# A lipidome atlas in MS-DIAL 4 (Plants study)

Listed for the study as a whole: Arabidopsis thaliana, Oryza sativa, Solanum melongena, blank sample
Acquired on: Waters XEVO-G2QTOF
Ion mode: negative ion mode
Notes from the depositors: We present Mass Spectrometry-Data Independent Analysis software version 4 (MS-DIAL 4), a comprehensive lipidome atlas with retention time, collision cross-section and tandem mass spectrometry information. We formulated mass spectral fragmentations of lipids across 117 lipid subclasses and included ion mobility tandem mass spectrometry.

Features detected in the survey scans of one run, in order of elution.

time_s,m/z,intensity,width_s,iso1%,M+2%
484,834.564,4.5e2,4,-,-
484,1117.890,3.4e2,3,-,-
484,698.490,2.6e2,4,-,-
484,835.580,4.3e2,3,-,-
484,107.024,4.2e2,1,-,-
484,144.922,3.8e2,2,-,-
484,142.884,3.6e2,5,-,-
484,134.039,2.6e2,3,-,-
484,961.761,7.5e2,6,-,-
484,672.473,5.8e2,2,-,-
485,963.757,5.0e2,5,-,-
485,983.796,3.0e2,2,-,-
485,694.452,2.4e2,3,-,-
485,951.512,2.4e2,3,-,-
485,974.798,2.8e2,2,-,-
485,257.821,2.7e2,1,-,-
485,962.766,6.1e2,4,-,-
485,939.535,2.5e2,2,-,-
485,573.528,5.1e2,7,-,-
485,134.896,3.4e2,1,-,-
485,120.058,3.1e2,1,-,-
485,219.845,2.9e2,4,-,-
485,989.796,2.9e2,2,-,-
486,973.804,5.2e2,5,-,-
486,124.052,4.4e2,6,-,-
486,696.473,6.1e2,2,-,-
486,123.056,3.8e2,3,-,-
486,195.813,3.3e2,5,-,-
486,673.471,3.2e2,3,-,-
486,159.977,6.5e2,3,-,-
486,245.947,3.2e2,2,-,-
486,162.895,2.6e2,3,-,-
487,101.933,6.3e2,5,-,-
487,106.041,4.9e2,2,-,-
487,197.809,4.4e2,7,-,-
487,231.933,4.3e2,5,-,-
488,693.449,6.2e2,10,-,-
488,187.941,5.0e2,5,-,-
488,136.048,4.4e2,1,-,-
488,121.043,3.6e2,2,-,-
